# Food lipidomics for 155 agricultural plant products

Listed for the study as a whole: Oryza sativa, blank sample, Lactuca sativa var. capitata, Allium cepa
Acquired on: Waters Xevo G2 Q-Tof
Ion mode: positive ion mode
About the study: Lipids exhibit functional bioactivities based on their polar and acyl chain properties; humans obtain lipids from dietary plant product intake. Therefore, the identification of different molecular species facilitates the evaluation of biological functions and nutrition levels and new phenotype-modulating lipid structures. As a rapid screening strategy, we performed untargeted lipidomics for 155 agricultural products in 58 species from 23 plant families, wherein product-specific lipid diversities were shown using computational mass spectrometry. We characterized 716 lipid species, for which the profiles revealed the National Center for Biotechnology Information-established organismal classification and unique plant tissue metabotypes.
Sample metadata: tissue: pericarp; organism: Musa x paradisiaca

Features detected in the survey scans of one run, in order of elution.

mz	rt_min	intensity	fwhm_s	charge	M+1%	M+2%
372.328	3.17	3.1e2	6	-	-	-
338.337	3.18	5.3e2	5	-	-	-
207.158	3.19	5.4e2	3	-	-	-
567.388	3.19	5.4e2	3	-	-	-
509.416	3.19	5.2e2	5	-	-	-
582.449	3.20	8.0e2	4	-	-	-
784.555	3.20	7.9e2	1	-	-	-
149.931	3.20	1.3e3	14	-	-	-
634.499	3.20	2.9e2	5	-	-	-
856.514	3.21	9.3e2	4	1	37	-
397.347	3.21	4.4e2	2	-	-	-
125.105	3.21	2.8e2	4	-	-	-
690.502	3.21	2.8e2	9	-	-	-
872.528	3.21	1.4e3	2	-	-	-
170.131	3.21	6.9e2	9	-	-	-
151.124	3.21	3.9e2	2	-	-	-
613.403	3.21	3.3e2	1	-	-	-
129.101	3.22	3.9e2	6	-	-	-
877.489	3.22	3.9e2	2	-	-	-
413.272	3.23	4.8e2	2	-	-	-
430.797	3.23	3.0e2	3	-	-	-
563.428	3.23	2.8e2	5	-	-	-
619.458	3.23	8.1e2	7	-	-	-
785.548	3.23	7.6e2	4	-	-	-
666.498	3.23	4.4e2	8	-	-	-
694.512	3.24	8.3e2	6	-	-	-
667.492	3.24	6.1e2	6	-	-	-
695.525	3.24	4.7e2	8	-	-	-
171.148	3.25	6.6e2	9	-	-	-
722.535	3.25	5.4e2	5	-	-	-
714.506	3.25	5.0e2	7	-	-	-
177.055	3.25	3.0e2	10	-	-	-
680.527	3.27	3.8e2	7	-	-	-
768.571	3.27	3.0e2	5	-	-	-
538.390	3.30	1.8e3	5	-	-	-
587.430	3.30	1.7e3	7	1	30	-
139.149	3.30	1.3e3	4	-	-	-
635.447	3.30	1.2e3	7	-	-	-
693.500	3.30	8.4e2	7	-	-	-
1173.858	3.32	6.7e2	7	-	-	-
587.443	3.32	5.4e2	12	-	-	-
566.385	3.32	3.9e2	16	-	-	-
606.472	3.34	9.2e2	7	-	-	-
411.366	3.34	9.1e2	7	-	-	-
169.133	3.34	5.8e2	14	-	-	-
450.337	3.34	5.0e2	8	-	-	-
411.349	3.34	3.5e2	10	-	-	-
321.312	3.35	1.8e3	3	-	-	-
488.449	3.35	8.7e2	6	-	-	-
279.157	3.35	8.5e2	13	-	-	-
360.327	3.35	7.5e2	6	-	-	-
301.219	3.35	5.9e2	8	-	-	-
577.441	3.35	4.4e2	8	-	-	-
608.483	3.38	9.6e2	6	-	-	-
700.484	3.38	7.2e2	7	-	-	-
808.548	3.38	6.8e2	8	1	57	-
772.544	3.38	5.4e2	7	1	32	-
776.518	3.38	4.0e2	11	-	-	-
489.381	3.41	1.0e3	7	-	-	-
615.404	3.41	8.9e2	5	1	36	-
559.472	3.41	8.2e2	6	-	-	-
566.395	3.41	4.5e2	11	-	-	-
128.106	3.41	3.3e2	8	-	-	-
199.173	3.41	3.0e2	10	-	-	-
425.802	3.41	2.9e2	9	-	-	-
321.317	3.43	7.2e2	6	-	-	-
450.356	3.43	4.2e2	9	-	-	-
774.572	3.43	3.0e2	15	-	-	-
425.347	3.45	3.7e2	8	-	-	-
393.289	3.46	3.6e2	8	-	-	-
488.389	3.48	7.0e2	4	-	-	-
784.568	3.50	1.2e3	16	-	-	-
714.503	3.50	1.2e3	10	-	-	-
567.425	3.50	8.4e2	18	-	-	-
427.350	3.50	6.0e2	9	-	-	-
827.604	3.50	5.0e2	7	-	-	-
322.265	3.50	4.2e2	8	-	-	-
441.377	3.50	3.5e2	19	-	-	-
724.492	3.52	1.7e3	6	1	64	-
785.554	3.52	1.3e3	6	-	-	-
595.466	3.52	1.1e3	5	-	-	-
306.277	3.52	9.4e2	5	-	-	-
147.933	3.52	7.4e2	26	-	-	-
392.768	3.52	3.0e2	8	-	-	-
836.509	3.55	9.4e2	6	-	-	-
427.359	3.55	5.4e2	15	1	45	-
171.150	3.57	5.8e2	40	-	-	-
932.618	3.60	6.2e2	6	-	-	-
799.565	3.60	2.8e2	10	-	-	-
549.486	3.62	2.9e2	7	-	-	-
764.532	3.65	1.1e3	13	-	-	-
301.218	3.65	3.8e2	22	-	-	-
597.474	3.69	5.6e2	10	-	-	-
777.548	3.72	1.4e3	10	-	-	-
279.147	3.72	5.3e2	15	-	-	-
713.510	3.72	5.2e2	12	-	-	-
566.371	3.72	4.0e2	12	-	-	-
807.567	3.76	1.5e3	23	-	-	-
863.584	3.79	1.7e3	8	-	-	-
190.956	3.79	1.2e3	19	-	-	-
813.501	3.79	1.1e3	10	-	-	-
597.493	3.82	1.0e3	12	-	-	-
802.545	3.82	8.9e2	23	-	-	-
780.383	3.86	1.1e3	19	-	-	-
589.487	3.86	9.2e2	19	-	-	-
445.371	3.90	1.6e3	15	-	-	-
922.643	3.90	5.8e2	11	-	-	-
866.564	3.90	4.3e2	21	-	-	-
169.133	3.93	4.6e2	23	-	-	-
1479.033	3.97	1.6e3	15	-	-	-
1565.135	4.00	1.5e3	9	-	-	-
337.274	4.00	1.3e3	21	-	-	-
756.767	4.00	7.6e2	8	-	-	-
762.552	4.00	5.3e2	13	-	-	-
802.571	4.00	4.0e2	21	-	-	-
749.526	4.04	1.7e3	9	-	-	-
1444.034	4.04	1.2e3	11	1	57	-
1469.056	4.04	1.0e3	8	-	-	-
687.494	4.04	9.2e2	7	-	-	-
1525.081	4.04	6.8e2	13	-	-	-
753.540	4.15	7.8e2	10	-	-	-
758.766	4.18	1.7e3	17	-	-	-
812.583	4.18	1.2e3	10	-	-	-
1486.098	4.18	8.3e2	19	-	-	-
1469.039	4.18	8.0e2	11	-	-	-
758.061	4.18	4.1e2	10	-	-	-
1453.999	4.18	3.9e2	17	-	-	-
566.384	4.18	3.3e2	17	-	-	-
599.501	4.22	1.2e3	28	-	-	-
1498.093	4.22	1.1e3	13	-	-	-
759.848	4.22	8.2e2	11	-	-	-
738.490	4.25	9.1e2	7	1	29	-
1543.149	4.29	7.4e2	15	-	-	-
1484.035	4.29	4.0e2	11	-	-	-
854.617	4.33	1.1e3	8	-	-	-
692.510	4.36	1.0e3	8	-	-	-
713.486	4.36	3.2e2	27	-	-	-
842.634	4.39	1.6e3	20	-	-	-
313.273	4.39	1.5e3	10	-	-	-
813.608	4.39	1.2e3	14	-	-	-
775.587	4.39	1.1e3	10	-	-	-
715.526	4.39	6.9e2	12	-	-	-
735.578	4.39	6.2e2	14	-	-	-
1528.095	4.39	4.6e2	14	-	-	-
125.106	4.39	2.9e2	23	-	-	-
299.236	4.42	6.3e2	14	-	-	-
338.277	4.42	3.7e2	12	-	-	-
711.480	4.42	3.1e2	18	-	-	-
800.617	4.45	1.0e3	8	-	-	-
712.489	4.45	9.4e2	27	-	-	-
149.026	4.45	6.6e2	21	-	-	-
129.103	4.45	4.3e2	21	-	-	-
671.454	4.45	3.7e2	19	-	-	-
714.503	4.49	1.7e3	20	-	-	-
688.492	4.49	1.5e3	47	-	-	-
123.118	4.49	1.4e3	10	-	-	-
109.102	4.49	1.1e3	9	-	-	-
179.143	4.49	7.3e2	12	-	-	-
135.121	4.49	7.1e2	10	-	-	-
689.481	4.49	6.6e2	29	-	-	-
201.164	4.49	5.3e2	9	-	-	-
337.283	4.49	3.6e2	16	-	-	-
673.487	4.49	2.9e2	15	-	-	-
610.570	4.52	1.4e3	12	-	-	-
392.285	4.52	6.4e2	46	-	-	-
794.586	4.52	5.5e2	19	-	-	-
279.158	4.52	5.1e2	20	-	-	-
610.539	4.52	3.0e2	12	-	-	-
673.551	4.56	1.7e3	7	-	-	-
597.494	4.56	1.4e3	9	-	-	-
337.270	4.56	1.2e3	18	-	-	-
691.498	4.56	7.1e2	7	-	-	-
710.468	4.60	5.6e2	23	-	-	-
778.549	4.63	8.8e2	11	-	-	-
818.627	4.63	3.2e2	11	-	-	-
754.622	4.65	9.7e2	6	1	60	-
796.627	4.65	7.0e2	6	-	-	-
830.591	4.65	4.2e2	6	-	-	-
981.646	4.67	1.5e3	7	-	-	-
844.644	4.67	1.1e3	8	-	-	-
794.610	4.67	8.1e2	7	-	-	-
795.607	4.67	8.1e2	8	-	-	-
831.613	4.67	6.6e2	6	-	-	-
790.622	4.67	4.8e2	12	-	-	-
852.453	4.67	4.5e2	5	-	-	-
338.338	4.67	3.1e2	16	-	-	-
844.655	4.68	1.2e3	7	-	-	-
700.564	4.68	3.0e2	10	-	-	-
775.599	4.70	5.1e2	4	-	-	-
695.465	4.72	5.8e2	24	-	-	-
767.607	4.73	1.3e3	5	-	-	-
773.592	4.75	1.1e3	7	-	-	-
713.488	4.75	4.3e2	9	-	-	-
611.565	4.75	3.5e2	12	-	-	-
697.389	4.77	8.1e2	8	-	-	-
199.167	4.77	5.6e2	13	-	-	-
169.134	4.77	3.9e2	19	-	-	-
762.575	4.77	3.4e2	8	-	-	-
724.603	4.80	1.6e3	7	-	-	-
575.505	4.80	7.7e2	17	-	-	-
716.523	4.80	7.0e2	15	1	62	-
652.579	4.80	6.7e2	8	-	-	-
624.560	4.80	4.8e2	11	-	-	-
640.493	4.84	9.9e2	7	-	-	-
675.553	4.84	9.7e2	11	-	-	-
815.630	4.84	8.7e2	12	-	-	-
427.377	4.84	5.7e2	16	-	-	-
600.508	4.84	4.8e2	8	-	-	-
151.123	4.84	3.8e2	12	-	-	-
597.535	4.86	1.2e3	9	-	-	-
648.565	4.86	8.7e2	8	-	-	-
677.581	4.86	7.9e2	6	-	-	-
689.491	4.86	5.3e2	15	-	-	-
599.497	4.89	9.4e2	11	-	-	-
691.507	4.89	7.1e2	9	-	-	-
392.280	4.89	7.0e2	8	-	-	-
147.927	4.91	1.2e3	8	-	-	-
612.177	4.91	7.6e2	8	-	-	-
685.537	4.91	6.2e2	5	-	-	-
712.493	4.92	9.4e2	12	-	-	-
778.622	4.92	5.4e2	8	-	-	-
549.482	4.92	4.5e2	5	-	-	-
765.598	4.92	3.4e2	7	-	-	-
802.621	4.93	6.8e2	16	-	-	-
837.575	4.93	4.7e2	5	-	-	-
844.649	4.93	2.9e2	6	-	-	-
815.616	4.94	9.5e2	5	-	-	-
171.147	4.94	8.8e2	11	-	-	-
836.618	4.94	3.8e2	8	-	-	-
207.151	4.94	3.0e2	14	-	-	-
188.957	4.96	1.2e3	24	-	-	-
170.129	4.96	1.0e3	37	-	-	-
837.610	4.96	6.1e2	5	-	-	-
673.483	4.96	4.7e2	13	-	-	-
692.514	4.96	4.4e2	20	-	-	-
838.600	4.96	3.9e2	5	-	-	-
636.593	4.97	1.5e3	6	1	42	-
714.510	4.97	1.2e3	22	-	-	-
818.657	4.97	6.9e2	5	-	-	-
856.699	4.97	6.2e2	7	-	-	-
856.621	4.97	5.8e2	16	-	-	-
207.164	4.97	5.3e2	8	-	-	-
1597.294	4.97	3.7e2	3	-	-	-
167.032	4.97	3.0e2	5	-	-	-
809.586	4.98	3.6e2	5	-	-	-
789.612	5.00	1.6e3	13	-	-	-
998.719	5.00	1.2e3	4	-	-	-
844.607	5.00	9.9e2	15	-	-	-
427.377	5.00	6.5e2	14	-	-	-
627.487	5.00	5.0e2	4	-	-	-
668.615	5.04	1.3e3	8	-	-	-
853.666	5.04	7.3e2	7	-	-	-
751.532	5.04	5.7e2	7	-	-	-
171.150	5.04	5.0e2	11	-	-	-
712.467	5.04	4.7e2	10	-	-	-
790.643	5.04	3.2e2	11	-	-	-
785.589	5.06	1.1e3	20	-	-	-
810.589	5.06	7.9e2	9	-	-	-
701.427	5.06	4.7e2	8	-	-	-
811.604	5.06	3.6e2	11	-	-	-
670.566	5.10	4.5e2	8	-	-	-
717.525	5.10	2.9e2	9	-	-	-
551.415	5.10	2.9e2	10	-	-	-
801.645	5.13	1.3e3	12	-	-	-
613.605	5.13	8.6e2	5	-	-	-
716.535	5.13	5.6e2	12	-	-	-
684.560	5.13	4.0e2	5	-	-	-
139.124	5.13	3.2e2	4	-	-	-
845.595	5.13	3.0e2	14	-	-	-
592.565	5.14	8.2e2	6	-	-	-
801.668	5.14	7.9e2	10	-	-	-
129.101	5.14	4.9e2	13	-	-	-
712.688	5.14	3.9e2	4	-	-	-
696.463	5.14	2.8e2	4	-	-	-
613.572	5.15	5.4e2	10	-	-	-
839.646	5.15	3.4e2	5	-	-	-
845.628	5.15	3.4e2	16	-	-	-
838.655	5.16	6.4e2	4	-	-	-
781.568	5.16	5.8e2	9	-	-	-
156.138	5.16	2.8e2	5	-	-	-
570.442	5.18	1.2e3	7	-	-	-
171.148	5.18	6.0e2	22	-	-	-
761.580	5.18	4.4e2	5	-	-	-
838.627	5.18	2.7e2	6	-	-	-
871.623	5.19	1.6e3	11	-	-	-
149.023	5.19	9.5e2	17	-	-	-
785.597	5.19	8.6e2	13	-	-	-
687.553	5.20	1.4e3	4	-	-	-
714.511	5.20	7.8e2	6	-	-	-
885.551	5.20	4.2e2	4	-	-	-
569.431	5.20	4.1e2	4	-	-	-
568.431	5.20	3.8e2	7	-	-	-
649.557	5.20	3.6e2	4	-	-	-
832.686	5.21	1.2e3	3	1	51	-
834.640	5.21	7.7e2	4	-	-	-
169.136	5.22	7.9e2	8	-	-	-
689.489	5.22	6.1e2	7	-	-	-
183.151	5.22	5.3e2	2	-	-	-
167.033	5.22	3.9e2	6	-	-	-
892.535	5.22	1.5e3	7	-	-	-
690.510	5.22	1.5e3	21	-	-	-
1017.763	5.22	1.2e3	1	-	-	-
895.543	5.22	1.0e3	5	-	-	-
664.583	5.22	5.3e2	6	-	-	-
419.316	5.22	4.4e2	3	-	-	-
151.126	5.22	3.7e2	6	-	-	-
1000.711	5.23	1.5e3	7	-	-	-
882.634	5.23	4.2e2	7	-	-	-
826.654	5.23	3.8e2	7	-	-	-
409.391	5.23	2.8e2	3	-	-	-
800.623	5.24	1.8e3	7	-	-	-
858.627	5.24	1.2e3	11	1	44	-
801.606	5.24	6.5e2	8	-	-	-
872.636	5.24	4.7e2	4	-	-	-
811.626	5.24	4.7e2	12	-	-	-
692.520	5.24	4.0e2	13	-	-	-
665.588	5.24	4.0e2	4	-	-	-
642.512	5.24	3.5e2	7	-	-	-
245.227	5.28	1.7e3	7	-	-	-
1018.763	5.28	1.5e3	9	-	-	-
477.430	5.28	1.5e3	6	-	-	-
243.215	5.28	1.4e3	7	-	-	-
975.726	5.28	1.1e3	9	1	39	-
788.603	5.28	1.1e3	9	-	-	-
678.605	5.28	1.0e3	6	1	41	-
367.335	5.28	9.3e2	7	-	-	-
691.507	5.28	8.5e2	22	-	-	-
663.571	5.28	7.6e2	6	-	-	-
716.501	5.28	3.4e2	5	-	-	-
662.557	5.28	3.2e2	8	-	-	-
393.352	5.31	1.9e3	8	-	-	-
407.365	5.31	1.8e3	7	-	-	-
163.149	5.31	1.7e3	7	-	-	-
594.555	5.31	1.6e3	7	-	-	-
396.369	5.31	1.3e3	7	-	-	-
1019.745	5.31	1.2e3	9	-	-	-
149.133	5.31	1.2e3	7	-	-	-
137.133	5.31	1.2e3	7	-	-	-
622.595	5.31	1.0e3	8	-	-	-
673.429	5.31	9.7e2	7	-	-	-
858.610	5.31	8.7e2	10	-	-	-
125.108	5.31	6.7e2	10	-	-	-
828.641	5.31	3.4e2	14	-	-	-
787.604	5.33	1.3e3	9	-	-	-
259.244	5.33	5.4e2	7	-	-	-
392.291	5.33	4.5e2	8	-	-	-
601.513	5.33	3.9e2	19	-	-	-
559.518	5.33	3.5e2	4	-	-	-
794.615	5.33	3.3e2	9	-	-	-
714.497	5.35	8.2e2	10	-	-	-
271.243	5.35	6.3e2	8	-	-	-
713.485	5.35	3.0e2	7	-	-	-
575.514	5.36	5.9e2	3	-	-	-
338.343	5.36	3.5e2	24	-	-	-
573.486	5.36	3.3e2	10	-	-	-
682.599	5.36	2.8e2	2	-	-	-
689.488	5.37	3.9e2	6	-	-	-
688.194	5.37	2.8e2	2	-	-	-
684.207	5.38	1.2e3	4	-	-	-
778.548	5.38	4.6e2	2	-	-	-
1023.699	5.38	4.4e2	2	-	-	-
207.160	5.38	3.7e2	11	-	-	-
188.959	5.38	1.2e3	16	-	-	-
614.558	5.38	8.0e2	3	-	-	-
691.499	5.38	7.4e2	3	-	-	-
785.583	5.38	6.2e2	8	-	-	-
781.561	5.38	5.4e2	5	-	-	-
169.136	5.38	4.7e2	1	-	-	-
151.124	5.38	3.6e2	2	-	-	-
695.471	5.38	3.1e2	5	-	-	-
554.516	5.38	2.9e2	5	-	-	-
655.566	5.38	2.8e2	10	-	-	-
149.931	5.39	1.2e3	10	-	-	-
551.503	5.39	1.1e3	13	-	-	-
427.386	5.39	9.3e2	1	-	-	-
684.185	5.39	6.9e2	4	-	-	-
392.284	5.39	6.3e2	5	-	-	-
633.476	5.39	6.0e2	1	-	-	-
339.285	5.39	4.8e2	2	-	-	-
695.456	5.39	4.2e2	4	-	-	-
782.563	5.39	1.4e3	3	-	-	-
147.932	5.39	1.3e3	15	-	-	-
787.596	5.39	9.5e2	2	-	-	-
691.515	5.39	7.1e2	3	-	-	-
339.289	5.39	6.6e2	6	-	-	-
207.163	5.39	4.3e2	4	-	-	-
111.093	5.39	3.9e2	8	-	-	-
884.670	5.39	3.4e2	2	-	-	-
618.514	5.39	3.3e2	2	-	-	-
714.509	5.39	8.5e2	5	-	-	-
608.557	5.39	5.8e2	2	-	-	-
717.514	5.39	4.4e2	1	-	-	-
128.104	5.39	3.4e2	3	-	-	-
501.429	5.40	1.1e3	4	-	-	-
685.200	5.40	7.2e2	4	-	-	-
338.336	5.40	4.0e2	4	-	-	-
655.581	5.40	3.9e2	2	-	-	-
789.657	5.40	3.6e2	2	-	-	-
391.285	5.40	1.8e3	19	-	-	-
654.597	5.40	8.8e2	1	-	-	-
